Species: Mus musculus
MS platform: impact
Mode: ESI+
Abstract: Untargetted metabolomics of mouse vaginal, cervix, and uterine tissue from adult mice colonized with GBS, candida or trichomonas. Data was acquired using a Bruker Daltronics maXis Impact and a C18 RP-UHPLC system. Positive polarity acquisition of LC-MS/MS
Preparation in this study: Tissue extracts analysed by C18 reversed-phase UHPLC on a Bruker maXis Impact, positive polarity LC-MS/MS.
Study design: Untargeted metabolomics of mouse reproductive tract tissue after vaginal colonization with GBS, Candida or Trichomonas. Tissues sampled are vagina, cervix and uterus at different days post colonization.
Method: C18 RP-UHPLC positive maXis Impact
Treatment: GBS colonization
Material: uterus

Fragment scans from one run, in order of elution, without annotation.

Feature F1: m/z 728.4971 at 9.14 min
+, 0-5%	726.501	726.169	725.487	679.466	586.528	546.456	545.504	543.488	361.271	175.132
++, 5-25%	725.833	725.545	668.494	667.481	666.479	585.519	544.501	542.489	362.273	184.071	146.980
++++, 60-100%	728.494

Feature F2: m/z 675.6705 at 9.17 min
+, 0-5%	111.115	97.100
++, 5-25%	339.341	322.316	321.312	303.301
+++, 25-60%	184.071
++++, 60-100%	338.338

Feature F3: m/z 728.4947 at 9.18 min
+, 0-5%	726.495	725.835	725.493	670.452	669.503	667.467	586.524	544.507	523.464	362.271	341.304	337.272	320.858
++, 5-25%	725.545	669.441	668.496	666.480	585.518	542.489	184.070	146.979
++++, 60-100%	728.493

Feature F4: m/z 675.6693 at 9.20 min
+, 0-5%	322.321	128.106	121.100	83.086
++, 5-25%	674.102	673.766	673.427	339.340	321.312	303.302	185.076	184.167	149.133	142.121	111.114
++++, 60-100%	338.339	184.071

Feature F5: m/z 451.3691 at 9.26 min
++++, 60-100%	451.371	184.070

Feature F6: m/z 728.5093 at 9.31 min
+, 0-5%	544.492
++, 5-25%	726.499	726.157	725.827	725.508	670.437	668.490	666.470	586.520	585.518	545.449	542.484	541.469	524.467	523.468	361.272	339.287	337.268
+++, 25-60%	728.508	669.440	146.980
++++, 60-100%	184.070

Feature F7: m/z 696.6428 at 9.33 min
++, 5-25%	696.643	337.268	312.293
++++, 60-100%	311.290	184.070

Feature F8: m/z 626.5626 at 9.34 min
+, 0-5%	625.036	311.295	256.233
++, 5-25%	622.955	559.021	542.002	541.003	478.987	298.276	297.275	284.263	270.249	226.948
+++, 25-60%	626.564	624.027	283.260	269.244	255.227
++++, 60-100%	623.025

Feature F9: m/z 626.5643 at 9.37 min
+, 0-5%	478.985	256.234
++, 5-25%	626.567	559.008	541.003	297.273	284.262	270.247	226.947
+++, 25-60%	624.026	283.258	269.245	255.228
++++, 60-100%	623.025

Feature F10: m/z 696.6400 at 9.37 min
++, 5-25%	696.644	694.523	693.519	693.113	337.269	312.293
+++, 25-60%	311.290
++++, 60-100%	184.070

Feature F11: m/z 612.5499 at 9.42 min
++, 5-25%	311.290	284.262	256.230	227.197
+++, 25-60%	612.548
++++, 60-100%	283.259	255.228

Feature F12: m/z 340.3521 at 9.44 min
+, 0-5%	270.314	184.069	89.079
++, 5-25%	338.337	88.074
++++, 60-100%	340.353

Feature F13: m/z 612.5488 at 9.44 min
+, 0-5%	311.290
++, 5-25%	284.261	256.231	227.195
+++, 25-60%	612.549
++++, 60-100%	283.259	255.228

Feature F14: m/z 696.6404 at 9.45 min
++, 5-25%	696.642	693.440	693.107	337.271	312.294
++++, 60-100%	311.290	184.070

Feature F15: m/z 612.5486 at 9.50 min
++, 5-25%	610.735	610.071	311.291	310.305	284.261	256.231	227.194	184.070
+++, 25-60%	612.547	610.401
++++, 60-100%	283.259	255.228

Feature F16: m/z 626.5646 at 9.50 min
+, 0-5%	559.013	298.275	158.960
++, 5-25%	541.001	478.989	297.274	284.263	270.245	256.230	226.947
+++, 25-60%	626.562	624.739	624.024	283.259	269.242	255.228
++++, 60-100%	623.023

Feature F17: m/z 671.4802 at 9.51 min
+, 0-5%	669.767	668.760	392.245	391.240	335.213	283.265
++, 5-25%	669.443	669.107	226.942	184.068
++++, 60-100%	671.476

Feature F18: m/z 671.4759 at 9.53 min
+, 0-5%	669.417	668.770	158.962
++, 5-25%	669.458	391.238	335.213	311.290	265.951	226.949	184.070
++++, 60-100%	671.478

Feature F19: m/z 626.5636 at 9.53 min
++, 5-25%	626.564	625.030	622.020	559.011	540.994	298.276	297.275	284.261	270.246	256.229	255.228	226.946
+++, 25-60%	624.741	624.024	283.259	269.243
++++, 60-100%	623.024

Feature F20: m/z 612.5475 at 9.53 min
+, 0-5%	310.306	216.920
++, 5-25%	311.289	299.299	284.261	282.275	256.232	227.193
+++, 25-60%	612.549	610.733	610.400	610.066
++++, 60-100%	283.258	255.228

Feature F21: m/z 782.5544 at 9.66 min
++, 5-25%	782.555	780.540	722.471	721.467	598.478	597.480	575.493	185.072	146.979
++++, 60-100%	184.069

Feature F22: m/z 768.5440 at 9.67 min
+, 0-5%	630.539	131.084	81.069
++, 5-25%	766.829	766.497	766.168	629.534	625.513	430.910	362.921	361.266	342.300	330.275	294.935	203.174	158.961	95.084
+++, 25-60%	628.528	341.301	226.947
++++, 60-100%	627.525	184.069

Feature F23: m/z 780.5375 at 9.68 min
+, 0-5%	86.096
++, 5-25%	722.474	721.468	598.483	597.475	575.497	185.071	146.979
+++, 25-60%	780.540
++++, 60-100%	184.070

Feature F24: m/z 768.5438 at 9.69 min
++, 5-25%	766.496	766.168	722.462	629.533	628.466	626.511	625.507	430.907	362.919	361.265	342.301	330.272	267.263	203.174	158.961	133.098	109.098
+++, 25-60%	628.528	341.298	226.946
++++, 60-100%	627.525	184.069

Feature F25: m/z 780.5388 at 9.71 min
+, 0-5%	86.095
++, 5-25%	722.471	721.466	598.478	597.478	576.497	575.494	185.072
+++, 25-60%	780.540	146.979
++++, 60-100%	184.069

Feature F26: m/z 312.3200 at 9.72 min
++, 5-25%	184.887	90.974
++++, 60-100%	312.322

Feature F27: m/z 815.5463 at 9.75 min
+, 0-5%	769.452	761.483	675.529	674.502	637.464	605.540	528.242	463.219	207.988	185.074
++, 5-25%	813.514	780.539	673.507	226.947	158.962	146.979
+++, 25-60%	812.508	184.070
++++, 60-100%	815.548

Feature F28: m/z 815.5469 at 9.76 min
+, 0-5%	781.536	769.454	761.453	673.499	637.476	505.329	461.198	447.280	265.961
++, 5-25%	813.502	812.504	226.946	146.980
+++, 25-60%	184.069
++++, 60-100%	815.547

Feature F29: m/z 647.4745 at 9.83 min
+, 0-5%	645.454	645.076	644.750	644.081	547.385	391.234	336.215	226.946	216.916	158.959	129.992
++, 5-25%	644.424	335.212
++++, 60-100%	647.476

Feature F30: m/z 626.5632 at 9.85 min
+, 0-5%	625.018	558.999	541.999	311.288	241.211
++, 5-25%	624.741	624.401	540.999	298.276	284.260	270.248	256.231	226.948	216.918	158.959
+++, 25-60%	626.561	624.024	297.272	255.227
++++, 60-100%	623.021	283.257	269.243

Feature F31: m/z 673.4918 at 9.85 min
+, 0-5%	671.408	670.452	391.252	336.922	336.218	265.958	226.950	200.946	129.982
++, 5-25%	671.475	335.213
++++, 60-100%	673.490

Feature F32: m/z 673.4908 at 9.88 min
+, 0-5%	671.399	670.445	533.371	391.240	339.277	265.959	226.949	158.961	129.984
++, 5-25%	671.479	335.215
++++, 60-100%	673.491

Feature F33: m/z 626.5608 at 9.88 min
+, 0-5%	311.291
++, 5-25%	624.737	624.402	540.995	298.278	284.261	270.244	256.230	241.210	226.948	216.917
+++, 25-60%	626.562	624.023	297.275	255.226
++++, 60-100%	623.023	283.257	269.242

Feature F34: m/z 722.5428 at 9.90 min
+, 0-5%	719.983	719.461	719.104	678.122	666.468	664.456	656.481	655.478	579.522	577.501	542.481	540.472	363.286	216.918	184.071	158.960
++, 5-25%	578.515	226.945
++++, 60-100%	722.544

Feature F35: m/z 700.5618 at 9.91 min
+, 0-5%	697.494	266.272
++, 5-25%	697.640	683.555	682.551	521.501	520.501	502.487	312.292	311.290	282.272	265.268	252.264	226.948	184.069	158.959	119.082
++++, 60-100%	264.263

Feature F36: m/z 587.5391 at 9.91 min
+, 0-5%	216.918	184.885	158.958
++, 5-25%	585.718	585.465	585.388
++++, 60-100%	587.540

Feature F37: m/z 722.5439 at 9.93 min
+, 0-5%	719.484	664.463	655.472	579.518	578.514	577.508	542.478	540.458	243.944	226.946	216.919	184.070	158.962	146.977	129.985
++++, 60-100%	722.543

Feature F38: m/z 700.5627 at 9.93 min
++, 5-25%	682.552	521.504	520.499	502.491	312.290	311.289	282.275	265.267	252.264	226.946	184.069
++++, 60-100%	264.263

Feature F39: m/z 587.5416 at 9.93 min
+, 0-5%	585.307
++, 5-25%	585.460	558.003
+++, 25-60%	585.388
++++, 60-100%	587.538	585.723

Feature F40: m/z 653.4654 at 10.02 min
+, 0-5%	650.423	634.420	374.228	252.868	184.068	107.961	90.976
++, 5-25%	650.107	634.083	373.233	317.201	283.260	269.237	226.946	216.918	158.958
++++, 60-100%	653.463

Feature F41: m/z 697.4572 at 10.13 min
++, 5-25%	362.919	312.294	265.955	218.918	216.919	184.072	158.962	90.975
+++, 25-60%	697.456	226.948
++++, 60-100%	311.290

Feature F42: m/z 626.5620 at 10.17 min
+, 0-5%	542.005	478.979
++, 5-25%	605.067	604.736	540.997	311.289	284.260	270.243	256.229	241.210	218.915	216.918	158.962	90.975
+++, 25-60%	626.563	624.023	297.274	226.947
++++, 60-100%	623.022	283.258	269.243	255.227

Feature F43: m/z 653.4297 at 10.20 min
++, 5-25%	651.569	362.916	283.263	281.239	269.242	255.928	243.938	216.919	184.887	158.960	129.985	107.964
+++, 25-60%	226.947
++++, 60-100%	653.432

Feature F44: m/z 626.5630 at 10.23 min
++, 5-25%	624.903	624.403	624.155	622.955	541.998	540.995	311.290	298.280	284.263	270.246	256.230	241.208	216.918	158.962
+++, 25-60%	624.028	297.273	255.227	226.947
++++, 60-100%	626.562	623.022	283.258	269.243

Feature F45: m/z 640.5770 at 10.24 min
+, 0-5%	129.986
++, 5-25%	638.752	284.259	256.229	226.947
+++, 25-60%	640.576	311.288	255.227
++++, 60-100%	283.258

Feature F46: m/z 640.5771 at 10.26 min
+, 0-5%	638.556	158.961
++, 5-25%	284.262	256.230	226.947
+++, 25-60%	640.576	638.755	311.289	255.226
++++, 60-100%	283.258

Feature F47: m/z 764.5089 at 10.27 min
+, 0-5%	762.487	761.831	761.500	352.893	313.269	164.003	137.131	95.084
++, 5-25%	761.167	625.501	239.231	226.947	216.919	185.074	184.068	158.958
+++, 25-60%	624.498
++++, 60-100%	623.496

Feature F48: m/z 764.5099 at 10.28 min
+, 0-5%	164.007	117.066	95.083
++, 5-25%	762.488	625.508	313.266	239.232	226.947	216.919	184.069	158.961
+++, 25-60%	624.497
++++, 60-100%	623.493

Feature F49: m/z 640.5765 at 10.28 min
+, 0-5%	638.561	226.948
++, 5-25%	312.292	256.230
+++, 25-60%	640.578	638.752	311.288	284.261	255.226
++++, 60-100%	283.258

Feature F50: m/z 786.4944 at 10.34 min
+, 0-5%	243.935	158.963
++, 5-25%	786.491	784.580	744.447	743.452	649.516	646.478	623.498	226.948	185.072	120.964
+++, 25-60%	645.475	164.005
++++, 60-100%	184.069

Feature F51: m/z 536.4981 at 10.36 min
+, 0-5%	158.962	90.975
++, 5-25%	280.258	263.251	250.248	129.984
++++, 60-100%	262.247

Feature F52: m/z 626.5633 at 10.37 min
++, 5-25%	559.480	540.998	317.203	298.278	284.262	270.248	256.232	218.914	216.918	158.961
+++, 25-60%	624.750	624.083	624.024	558.480	297.275	226.947
++++, 60-100%	626.563	624.418	623.022	283.259	269.243	255.227

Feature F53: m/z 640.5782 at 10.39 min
++, 5-25%	638.758	312.289	284.261	256.230
+++, 25-60%	640.577	311.291	255.227
++++, 60-100%	283.258

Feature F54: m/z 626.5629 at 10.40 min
++, 5-25%	625.023	558.478	541.007	298.282	284.262	270.242	256.225	216.917	158.961	129.985	90.976
+++, 25-60%	626.561	624.748	624.030	297.272	255.228	226.946
++++, 60-100%	624.418	624.081	623.021	283.259	269.243

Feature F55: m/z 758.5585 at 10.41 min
++, 5-25%	758.566	226.946	216.917	185.073
++++, 60-100%	184.069

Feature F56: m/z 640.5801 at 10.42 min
+, 0-5%	638.757	226.946
++, 5-25%	312.292	284.260
+++, 25-60%	640.577	311.288	255.227
++++, 60-100%	283.258

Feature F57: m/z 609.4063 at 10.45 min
+, 0-5%	216.913
++, 5-25%	283.257	265.959	255.226	226.949	200.947	197.970	158.962	129.985	90.976
++++, 60-100%	609.405

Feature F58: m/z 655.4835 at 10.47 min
+, 0-5%	653.473	652.580	374.231	339.280	283.257	269.242	255.228	158.961	90.977
++, 5-25%	373.225	318.208	317.203	226.947	216.916
++++, 60-100%	655.483

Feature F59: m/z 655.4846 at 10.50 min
++, 5-25%	318.209	317.201
++++, 60-100%	655.484

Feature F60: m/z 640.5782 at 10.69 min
+, 0-5%	256.231
++, 5-25%	312.293	284.260
+++, 25-60%	640.579	311.290	255.228
++++, 60-100%	283.258

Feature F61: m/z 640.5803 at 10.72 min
++, 5-25%	312.293	284.262	256.230
+++, 25-60%	640.580	311.290	255.228
++++, 60-100%	283.259

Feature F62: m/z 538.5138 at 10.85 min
+, 0-5%	520.499	283.279
++, 5-25%	282.275	265.267	252.265	129.986
++++, 60-100%	264.265

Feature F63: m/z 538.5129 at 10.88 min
++, 5-25%	282.276	265.268	252.264
++++, 60-100%	264.264
